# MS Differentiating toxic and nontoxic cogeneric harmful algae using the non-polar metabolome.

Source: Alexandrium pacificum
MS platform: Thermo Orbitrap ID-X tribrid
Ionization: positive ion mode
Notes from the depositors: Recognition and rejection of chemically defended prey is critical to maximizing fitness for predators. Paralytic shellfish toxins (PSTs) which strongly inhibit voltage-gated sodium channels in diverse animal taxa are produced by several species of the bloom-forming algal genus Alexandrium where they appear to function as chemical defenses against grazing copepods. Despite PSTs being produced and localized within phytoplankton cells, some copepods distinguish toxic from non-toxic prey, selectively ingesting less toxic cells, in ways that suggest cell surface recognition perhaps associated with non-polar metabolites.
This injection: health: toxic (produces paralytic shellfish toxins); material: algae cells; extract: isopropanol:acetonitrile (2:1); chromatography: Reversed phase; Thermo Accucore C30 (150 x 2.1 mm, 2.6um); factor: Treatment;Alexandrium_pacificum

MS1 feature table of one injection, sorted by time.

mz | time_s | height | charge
1189.920 | 486 | 4.3e6 | -
822.755 | 486 | 4.2e6 | 1
1571.413 | 486 | 3.8e6 | 1
1550.353 | 486 | 1.8e6 | 1
850.786 | 486 | 1.7e6 | 1
523.472 | 486 | 1.1e6 | 1
495.441 | 486 | 1.1e6 | -
1524.337 | 486 | 9.7e5 | 1
836.770 | 486 | 6.6e5 | 1
1193.872 | 486 | 6.4e5 | 1
1143.856 | 486 | 5.7e5 | -
773.663 | 487 | 4.4e6 | 1
1519.382 | 487 | 2.1e6 | 1
1164.916 | 487 | 2.1e6 | -
1674.460 | 487 | 7.2e5 | -
928.775 | 488 | 8.3e5 | 1
1451.302 | 488 | 3.8e6 | 1
1477.317 | 488 | 3.5e6 | 1
854.760 | 488 | 3.2e6 | 1
1456.257 | 488 | 1.4e6 | -
1482.273 | 488 | 1.3e6 | 1
1597.427 | 488 | 8.7e5 | 1
1624.447 | 488 | 7.6e5 | -
1086.870 | 488 | 7.2e5 | -
1458.263 | 488 | 5.8e5 | -
967.852 | 489 | 2.2e6 | 1
944.770 | 489 | 1.3e6 | 1
721.557 | 489 | 5.8e5 | 1
727.638 | 489 | 3.8e6 | 1
1529.348 | 489 | 2.8e6 | 1
980.864 | 489 | 2.3e6 | 1
1553.348 | 489 | 1.9e6 | 1
1090.904 | 489 | 1.8e6 | 1
741.654 | 489 | 1.8e6 | 1
742.674 | 489 | 1.5e6 | 1
1132.927 | 489 | 1.1e6 | -
1584.319 | 489 | 6.9e5 | 1
904.833 | 490 | 4.7e6 | 1
726.643 | 490 | 1.3e6 | 1
1024.833 | 490 | 1.1e6 | 1
1068.895 | 490 | 1.0e6 | 1
1700.479 | 490 | 9.8e5 | 1
1142.923 | 490 | 8.5e5 | -
1731.426 | 490 | 7.2e5 | 1
1087.873 | 490 | 6.1e5 | -
825.694 | 490 | 2.7e6 | 1
1579.364 | 490 | 2.5e6 | 1
1508.288 | 490 | 1.9e6 | 1
1118.911 | 490 | 1.3e6 | 1
1053.788 | 490 | 1.2e6 | -
1534.304 | 490 | 8.4e5 | 1
934.786 | 490 | 7.8e5 | -
1082.911 | 490 | 7.3e5 | 1
361.222 | 490 | 7.0e5 | -
714.643 | 490 | 6.3e5 | -
1004.776 | 490 | 6.3e5 | -
1003.773 | 490 | 5.6e5 | -
849.774 | 491 | 6.9e5 | -
1511.297 | 491 | 5.7e5 | -
982.822 | 491 | 2.5e6 | 1
932.807 | 491 | 7.6e5 | 1
1133.930 | 491 | 6.7e5 | -
458.420 | 491 | 5.6e5 | -
1203.915 | 492 | 1.7e6 | 1
894.812 | 492 | 1.1e6 | 1
1054.791 | 492 | 9.2e5 | 1
920.828 | 492 | 6.0e5 | 1
1190.932 | 493 | 2.9e6 | 1
958.822 | 493 | 2.8e6 | 1
1088.885 | 493 | 2.0e6 | -
1202.911 | 493 | 1.4e6 | -
884.770 | 493 | 8.9e5 | 1
802.729 | 493 | 5.8e5 | -
1214.932 | 493 | 2.2e6 | 1
1794.485 | 493 | 1.3e6 | 1
1556.367 | 493 | 8.9e5 | 1
1560.319 | 493 | 6.4e5 | 1
899.790 | 494 | 1.9e6 | -
1606.384 | 494 | 5.5e5 | 1
954.791 | 494 | 4.1e6 | 1
972.802 | 494 | 3.9e6 | 1
1167.936 | 494 | 1.8e6 | -
1089.889 | 494 | 1.5e6 | -
900.802 | 495 | 3.6e6 | 1
1009.890 | 495 | 1.3e6 | -
864.802 | 495 | 9.1e5 | -
914.818 | 495 | 7.5e5 | 1
853.716 | 495 | 6.6e5 | -
1728.506 | 495 | 3.6e6 | 1
928.833 | 495 | 1.4e6 | 1
173.448 | 495 | 1.4e6 | -
904.776 | 495 | 1.3e6 | 1
1853.553 | 495 | 1.2e6 | 1
963.812 | 495 | 9.2e5 | 1
1649.460 | 495 | 8.3e5 | 1
952.823 | 495 | 8.2e5 | -
964.833 | 495 | 7.9e5 | -
1675.475 | 496 | 3.1e6 | 1
978.848 | 496 | 1.9e6 | 1
1782.475 | 496 | 1.1e6 | 1
946.786 | 496 | 8.1e5 | -
1699.475 | 496 | 7.3e5 | 1
1706.445 | 496 | 6.5e5 | 1
1680.430 | 496 | 6.3e5 | 1
911.789 | 496 | 6.3e5 | -
913.797 | 496 | 6.2e5 | 1
1240.948 | 496 | 6.0e5 | -
851.710 | 496 | 4.2e6 | 1
951.820 | 496 | 2.9e6 | 1
1032.895 | 496 | 1.8e6 | 1
1736.516 | 496 | 1.4e6 | -
1762.531 | 496 | 1.1e6 | -
940.869 | 496 | 1.0e6 | 1
976.833 | 496 | 8.3e5 | -
937.797 | 496 | 7.7e5 | -
747.629 | 496 | 5.8e5 | -
623.503 | 496 | 5.7e5 | -
1018.880 | 497 | 2.5e6 | 1
808.739 | 497 | 2.0e6 | 1
926.853 | 497 | 1.8e6 | 1
573.488 | 497 | 1.2e6 | 1
551.503 | 497 | 1.1e6 | 1
577.519 | 497 | 8.5e5 | -
1735.515 | 497 | 7.3e5 | -
876.794 | 497 | 5.9e5 | -
1775.507 | 498 | 4.3e6 | 1
173.449 | 498 | 1.5e6 | -
1756.462 | 498 | 1.5e6 | 1
782.724 | 498 | 9.6e5 | -
938.817 | 498 | 9.6e5 | -
783.727 | 498 | 8.1e5 | -
1832.493 | 498 | 7.6e5 | 1
950.818 | 498 | 3.4e6 | -
1806.477 | 498 | 1.4e6 | 1
941.836 | 498 | 7.7e5 | -
1780.462 | 498 | 6.6e5 | -
1737.517 | 498 | 6.4e5 | 1
1730.446 | 499 | 8.9e5 | 1
1116.916 | 499 | 6.4e5 | -
917.700 | 499 | 6.3e5 | -
1152.895 | 499 | 3.2e6 | 1
1168.939 | 499 | 8.1e5 | -
879.885 | 499 | 7.3e5 | 1
880.776 | 499 | 6.5e5 | 1
1092.908 | 499 | 6.1e5 | -
1216.948 | 500 | 4.6e6 | 1
1166.932 | 500 | 2.0e6 | -
1008.838 | 500 | 1.8e6 | 1
1050.849 | 500 | 1.4e6 | 1
978.885 | 500 | 1.2e6 | 1
792.781 | 500 | 9.2e5 | 1
992.900 | 500 | 7.6e5 | -
1001.832 | 500 | 6.0e5 | -
834.755 | 501 | 1.5e6 | 1
1114.901 | 501 | 1.4e6 | -
828.744 | 501 | 7.4e5 | 1
1221.903 | 501 | 6.2e5 | 1
1192.948 | 501 | 3.3e6 | 1
1868.504 | 501 | 9.5e5 | 1
1044.895 | 501 | 7.8e5 | 1
1198.907 | 501 | 7.0e5 | 1
913.762 | 501 | 5.8e5 | -
914.766 | 501 | 5.5e5 | 1
979.773 | 502 | 9.5e5 | 1
1248.922 | 502 | 5.6e5 | 1
953.757 | 503 | 2.6e6 | 1
1242.964 | 503 | 2.3e6 | 1
479.392 | 503 | 1.6e6 | -
1142.932 | 503 | 1.4e6 | -
1003.773 | 503 | 1.0e6 | 1
1095.856 | 503 | 7.5e5 | 1
1068.896 | 503 | 6.5e5 | 1
1197.903 | 503 | 8.2e5 | -
413.266 | 503 | 7.6e5 | 1
972.802 | 503 | 7.2e5 | 1
1115.904 | 504 | 1.2e6 | -
1034.854 | 504 | 6.3e5 | 1
929.757 | 504 | 2.6e6 | 1
952.833 | 504 | 7.8e5 | 1
994.880 | 505 | 2.1e6 | 1
1126.880 | 505 | 1.6e6 | 1
903.741 | 505 | 1.4e6 | 1
968.864 | 505 | 1.1e6 | 1
982.880 | 505 | 9.0e5 | 1
1005.788 | 505 | 7.5e5 | 1
877.726 | 505 | 2.3e6 | 1
956.864 | 505 | 1.7e6 | 1
1008.896 | 505 | 1.4e6 | 1
952.869 | 505 | 6.4e5 | -
942.849 | 506 | 2.4e6 | 1
880.797 | 506 | 2.0e6 | 1
875.781 | 507 | 1.2e6 | -
1677.491 | 507 | 9.3e5 | 1
936.802 | 507 | 6.5e5 | 1
1703.506 | 507 | 6.4e5 | 1
876.802 | 507 | 2.2e6 | -
860.770 | 507 | 1.6e6 | 1
904.833 | 507 | 8.4e5 | 1
895.698 | 507 | 7.8e5 | -
1658.447 | 508 | 1.9e6 | 1
